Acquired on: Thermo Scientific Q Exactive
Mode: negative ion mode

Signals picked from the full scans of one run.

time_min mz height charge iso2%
12.92 115.004 1.3e6 - -
12.92 96.990 5.3e5 - -
12.93 225.004 7.8e5 - -
12.93 217.072 3.9e5 - -
12.93 299.025 3.0e5 1 -
12.93 235.992 2.8e5 - -
12.93 563.124 2.6e5 1 -
12.93 239.998 2.5e5 - -
12.93 115.921 2.4e5 - -
12.93 245.067 2.4e5 - -
12.93 236.988 1.1e6 1 13
12.93 382.551 7.5e5 2 -
12.93 203.056 7.0e5 1 -
12.93 370.127 4.6e5 1 -
12.94 194.906 1.0e6 - -
12.94 132.966 2.7e5 - -
12.94 404.044 1.5e6 1 8
12.94 305.045 3.8e5 - -
12.95 260.058 4.8e5 1 19
12.95 337.035 2.3e5 - -
12.95 118.093 2.7e5 - -
12.95 133.064 2.5e5 - -
12.96 402.028 1.4e6 1 10
12.96 144.078 5.2e5 - -
12.97 106.041 3.1e5 - -
12.98 160.061 1.3e6 1 -
12.99 612.095 1.3e6 1 6
12.99 88.988 1.2e6 - -
12.99 118.942 1.1e6 - -
12.99 302.534 1.1e6 2 -
12.99 106.041 3.3e5 - -
12.99 132.966 2.3e5 - -
12.99 178.963 1.1e6 - -
12.99 305.544 3.8e5 - -
12.99 176.917 3.5e5 - -
12.99 314.877 2.4e5 - -
13.00 97.959 1.5e6 - -
13.00 136.892 1.4e6 - -
13.00 196.885 1.1e6 - -
13.00 259.839 9.7e5 - -
13.00 195.927 5.4e5 - -
13.00 241.994 3.8e5 - -
13.00 609.084 3.7e5 1 -
13.00 79.957 3.0e5 - -
13.00 254.949 2.5e5 - -
13.00 611.091 2.3e5 - -
13.01 174.937 1.3e6 - -
13.01 135.895 5.2e5 - -
13.03 144.078 9.3e5 1 -
13.03 293.019 6.1e5 - -
13.03 252.915 4.8e5 - -
13.03 535.037 3.0e5 - -
13.06 129.019 1.3e6 1 12
13.06 189.041 7.6e5 - -
13.06 176.019 6.2e5 - -
13.06 85.029 4.5e5 - -
13.06 111.009 3.7e5 - -
13.06 419.055 3.6e5 - -
13.06 134.037 2.5e5 - -
13.06 132.900 2.4e5 - -
13.06 141.071 2.3e5 - -
13.06 145.117 2.2e5 - -
13.09 194.906 1.2e6 - -
13.09 122.025 1.0e6 1 -
13.09 132.868 8.1e5 - -
13.09 203.056 7.7e5 - -
13.09 127.051 7.5e5 - -
13.09 87.009 7.2e5 - -
13.09 236.988 6.1e5 - -
13.09 148.072 5.2e5 - -
13.09 134.865 4.5e5 - -
13.09 227.065 4.1e5 - -
13.09 272.089 3.9e5 - -
13.09 219.051 3.5e5 - -
13.09 163.025 3.1e5 - -
13.09 149.009 2.3e5 - -
13.09 258.039 2.3e5 - -
13.12 613.141 1.4e6 1 7
13.12 156.028 4.2e5 - -
13.12 189.052 3.6e5 - -
13.12 157.014 3.4e5 - -
13.12 299.025 3.3e5 - -
13.12 616.151 3.0e5 - -
13.15 565.048 1.3e6 1 21
13.15 568.058 1.2e6 1 -
13.15 570.065 9.1e5 - -
13.15 135.040 6.9e5 - -
13.15 115.921 4.0e5 - -
13.15 158.939 3.9e5 - -
13.15 593.050 3.3e5 - -
13.15 131.046 2.9e5 - -
13.15 165.019 2.8e5 - -
13.15 99.926 2.6e5 - -
13.15 298.070 2.2e5 - -
13.17 354.062 7.8e5 - -
13.17 252.486 7.0e5 - -
13.17 505.979 4.9e5 - -
13.17 104.069 3.2e5 - -
13.17 447.091 2.2e5 - -
13.20 378.098 4.3e5 - -
13.20 117.929 2.9e5 - -
13.20 140.963 2.6e5 - -
13.20 261.073 2.3e5 - -
13.20 343.092 2.2e5 - -
13.23 186.038 7.5e5 1 -
13.23 104.001 3.9e5 - -
13.23 104.070 2.6e5 - -
13.23 106.042 2.4e5 - -
13.23 236.953 2.3e5 - -
13.26 146.966 8.8e5 - -
13.26 248.072 5.3e5 - -
13.29 346.056 1.8e6 1 -
13.29 78.959 5.7e5 - -
13.29 235.954 2.5e5 - -
13.31 174.016 1.3e6 - -
13.31 338.067 1.0e6 1 -
13.31 326.074 2.4e5 - -
13.31 140.964 2.3e5 - -
13.31 653.156 2.3e5 - -
13.34 585.048 1.3e6 1 -
13.34 323.029 1.1e6 1 -
13.34 333.060 9.5e5 1 -
13.34 292.020 4.8e5 - -
13.34 579.027 4.8e5 1 -
13.34 300.049 3.9e5 1 -
13.34 582.037 3.0e5 1 -
13.37 535.084 1.4e6 2 -
13.37 78.959 1.2e6 - -
13.37 169.985 7.0e5 - -
13.37 205.035 6.5e5 1 -
13.37 296.052 5.7e5 - -
13.37 103.040 3.5e5 - -
13.37 166.975 3.1e5 - -
13.37 92.975 2.3e5 - -
13.40 337.083 1.6e6 1 -
13.40 131.083 1.4e6 1 -
13.40 75.009 1.3e6 - -
13.40 171.006 8.3e5 1 15
13.40 129.056 6.7e5 - -
13.40 540.054 6.6e5 1 -
13.43 318.096 5.9e5 - -
13.45 244.113 4.5e5 - -
13.48 273.002 1.3e6 1 -
13.48 275.125 9.9e5 1 8
13.48 279.022 6.6e5 - -
13.48 652.171 3.5e5 - -
13.48 187.109 2.9e5 - -
13.48 445.053 2.8e5 - -
13.51 671.058 1.5e6 1 20
13.51 633.127 9.5e5 1 12
13.51 158.939 8.3e5 - -
13.51 306.068 5.7e5 2 -
13.51 335.025 5.6e5 2 -
13.51 689.047 5.4e5 1 51
13.51 668.564 4.4e5 1 -
13.51 667.566 4.1e5 - -
13.51 546.073 4.0e5 2 -
13.51 344.020 2.8e5 - -
13.51 650.096 2.7e5 2 -
13.54 481.001 1.4e6 1 44
13.54 742.069 1.3e6 1 6
13.54 541.021 7.5e5 1 49
13.57 239.017 1.8e6 1 8
13.57 265.043 1.4e6 - -
13.57 174.992 1.0e6 - -
13.57 201.026 8.1e5 1 15
13.57 587.979 4.4e5 1 -
13.57 106.041 4.2e5 - -
13.57 293.486 3.9e5 - -
13.57 259.023 3.7e5 - -
13.57 132.982 3.4e5 - -
13.57 586.527 2.9e5 - -
13.57 263.475 2.7e5 - -
13.57 362.051 2.7e5 - -
13.57 262.033 2.4e5 - -
13.59 466.107 1.0e6 1 -
13.59 527.971 3.3e5 - -
13.59 184.002 2.9e5 - -
13.63 111.009 9.6e5 1 15
13.63 402.995 4.1e5 - -
13.63 252.491 3.9e5 2 -
13.66 482.961 7.6e5 1 -
13.66 187.996 6.7e5 - -
13.66 97.007 5.1e5 - -
13.66 709.122 4.2e5 - -
13.66 523.057 3.2e5 - -
13.66 209.030 2.5e5 - -
13.66 765.042 2.3e5 - -
13.66 442.017 2.2e5 - -
13.66 481.977 2.2e5 - -
13.69 96.933 8.5e5 - -
13.69 603.966 7.2e5 1 -
13.69 197.895 7.0e5 1 -
13.69 254.959 5.4e5 - -
13.69 184.986 2.9e5 - -
13.69 194.900 2.8e5 - -
13.69 336.994 2.4e5 - -
13.72 96.933 1.2e6 - -
13.72 277.033 1.1e6 1 -
13.75 194.937 1.5e6 - -
13.75 132.946 1.4e6 - -
13.75 78.936 7.4e5 - -
13.75 194.861 7.1e5 - -
13.75 134.943 4.4e5 - -
13.75 88.988 2.9e5 - -
13.75 312.464 2.9e5 2 -
13.75 610.800 2.9e5 - -
13.75 176.860 2.8e5 - -
13.77 412.883 1.4e6 - -
13.77 158.925 1.2e6 - -
13.77 488.877 1.0e6 - -
13.77 512.823 5.4e5 - -
13.77 126.905 5.3e5 - -
13.77 510.859 4.7e5 - -
13.77 334.880 3.7e5 - -
13.77 198.983 3.2e5 - -
13.77 414.846 3.1e5 - -
13.77 521.983 2.6e5 - -
13.80 451.126 1.7e6 - -
13.80 413.170 1.4e6 - -
13.80 198.918 8.1e5 - -
13.80 195.034 7.1e5 - -
13.80 549.103 5.5e5 - -
13.80 586.854 3.8e5 - -
13.80 608.836 2.5e5 - -
13.83 353.149 1.3e6 - -
13.83 96.933 1.2e6 - -
13.83 97.007 7.9e5 - -
13.83 159.965 6.9e5 - -
13.83 78.937 6.2e5 - -
13.83 450.123 2.9e5 - -
13.85 74.025 1.1e6 - -
13.89 96.934 5.3e5 - -
13.94 78.982 5.6e5 - -
14.00 211.001 4.0e5 - -
14.00 98.967 2.2e5 - -
14.06 140.012 1.2e6 - -
14.06 423.030 3.6e5 - -
14.06 78.936 2.7e5 - -
14.06 237.989 2.5e5 - -
14.09 346.987 3.4e5 - -
14.17 126.905 5.6e5 - -
14.29 106.041 8.9e5 - -
14.29 74.025 8.6e5 - -
14.32 97.001 1.1e6 - -
14.46 96.939 1.2e6 - -
14.46 475.990 2.4e5 - -
14.46 221.060 2.2e5 - -
14.49 244.059 7.6e5 - -
14.49 378.013 6.2e5 - -
14.49 337.001 4.7e5 1 40
14.49 182.059 3.9e5 - -
14.49 218.035 3.8e5 - -
14.49 425.146 2.8e5 - -
14.49 324.083 2.7e5 1 -
14.49 98.967 2.2e5 - -
14.55 97.001 6.8e5 - -
14.55 122.985 3.9e5 - -
14.57 244.084 2.7e5 - -
14.57 362.039 2.7e5 - -
14.60 97.000 9.5e5 - -
14.63 96.939 9.7e5 - -
14.65 106.041 5.7e5 - -
14.65 73.029 5.1e5 - -
14.68 96.939 8.3e5 - -
14.68 97.006 2.6e5 - -
14.74 96.933 2.6e5 - -
14.85 73.029 4.8e5 - -
15.02 227.087 3.1e5 - -
15.03 97.006 2.3e5 - -
15.07 97.000 7.1e5 - -
15.08 106.041 4.3e5 - -
15.13 76.970 3.1e5 - -
15.17 97.000 6.8e5 - -
15.17 96.939 6.4e5 - -
15.18 97.000 6.4e5 - -
15.20 97.001 2.3e5 - -
15.22 97.000 6.3e5 - -
15.22 96.940 6.1e5 - -
15.28 97.000 6.2e5 - -
15.31 96.939 6.3e5 - -
15.35 96.940 5.9e5 - -
15.40 97.000 5.9e5 - -
15.44 132.868 5.9e5 - -
15.44 134.865 3.7e5 - -
15.46 97.000 6.4e5 - -
15.50 114.936 4.7e5 - -
15.57 96.939 7.4e5 - -
15.58 97.000 6.9e5 - -
15.60 96.940 5.9e5 - -
15.64 97.006 2.3e5 - -
15.65 97.000 7.5e5 - -
15.66 97.001 7.0e5 - -
15.66 125.900 2.6e5 - -
15.68 96.939 8.7e5 - -
15.68 97.006 2.4e5 - -
15.70 97.000 8.8e5 - -
15.73 106.041 2.3e5 - -
15.74 97.006 2.7e5 - -
15.78 96.939 9.5e5 - -
15.80 97.000 9.6e5 - -
15.84 96.939 1.0e6 - -
15.84 194.937 3.3e5 - -
15.84 96.934 3.0e5 - -
15.84 96.999 5.3e5 - -
15.84 197.895 2.7e5 - -
15.91 96.933 3.1e5 - -
15.91 120.035 3.7e5 - -
15.92 97.006 3.2e5 - -
15.93 97.000 1.0e6 - -
15.94 96.934 3.1e5 - -
15.97 96.999 5.3e5 - -
15.97 96.939 1.1e6 - -
16.00 292.924 1.2e6 - -
16.00 134.895 4.2e5 - -
16.02 97.000 1.1e6 - -
16.05 96.939 1.1e6 - -
16.05 134.895 4.0e5 - -
16.07 96.999 1.0e6 - -
16.09 96.940 8.7e5 - -
16.11 98.972 3.7e5 - -
16.14 120.035 3.9e5 - -
16.16 97.006 3.1e5 - -
16.17 334.880 2.6e5 - -
16.17 96.933 3.0e5 - -
16.19 96.939 9.8e5 - -
16.19 412.883 3.1e5 - -
16.20 97.000 1.0e6 - -
16.20 96.933 3.1e5 - -
16.21 97.006 2.8e5 - -
16.25 134.895 3.9e5 - -
16.27 97.000 4.9e5 - -
16.28 96.933 2.8e5 - -
16.29 97.000 9.0e5 - -
16.29 96.939 9.3e5 - -
16.32 222.135 5.3e5 - -
16.35 97.000 8.5e5 - -
16.35 97.006 2.6e5 - -
16.36 96.939 8.2e5 - -
16.39 97.001 7.4e5 - -
16.39 134.895 3.8e5 - -
16.40 96.933 2.5e5 - -
16.43 96.934 2.4e5 - -
16.44 96.940 6.6e5 - -
16.46 103.040 3.5e5 - -
16.47 97.006 2.5e5 - -
16.52 97.000 7.3e5 - -
16.54 96.939 7.2e5 - -
16.54 254.913 8.9e5 - -
16.55 97.000 7.2e5 - -
16.57 96.933 2.2e5 - -
16.58 96.940 6.4e5 - -
16.59 270.003 4.5e5 - -
16.62 122.033 3.1e5 - -
16.63 274.873 2.9e5 - -
16.66 97.000 6.5e5 - -
16.69 194.906 1.1e6 - -
16.69 314.880 2.6e5 - -
16.72 97.000 6.4e5 - -
16.72 76.970 3.2e5 - -
16.74 96.939 6.2e5 - -
16.75 252.924 2.5e5 - -
16.77 156.001 6.8e5 - -
16.77 96.938 2.6e5 - -
16.79 120.035 4.7e5 - -
16.80 140.963 3.0e5 - -
16.81 95.980 4.2e5 - -
16.82 96.939 5.9e5 - -
16.82 235.954 4.0e5 - -
16.82 140.963 6.8e5 - -
16.83 83.025 3.3e5 - -
16.85 96.940 5.3e5 - -
16.85 116.973 4.3e5 - -
16.85 97.000 5.1e5 - -
16.85 98.974 3.0e5 - -
16.86 100.986 5.7e5 - -
16.86 120.035 4.5e5 - -
16.86 98.975 2.4e5 - -
16.87 140.952 5.6e5 - -
16.87 96.939 4.7e5 - -
16.87 92.034 3.0e5 - -
16.88 112.986 6.7e5 - -
16.88 99.038 2.3e5 - -
16.88 132.086 3.5e5 - -
16.89 141.080 8.2e5 - -
16.89 86.000 8.1e5 - -
16.90 121.031 1.7e6 - -
16.90 129.056 7.7e5 - -
16.90 97.000 4.0e5 - -
16.90 179.976 3.1e5 - -
16.90 130.061 2.2e5 - -
16.90 73.029 4.5e5 - -
16.90 240.947 3.6e5 - -
16.92 115.040 1.0e6 - -
16.92 162.960 7.7e5 - -
16.92 171.075 2.4e5 - -
16.92 298.932 5.5e5 - -
16.92 144.975 5.1e5 - -
16.93 176.984 1.7e6 - -
16.93 100.986 7.1e5 - -
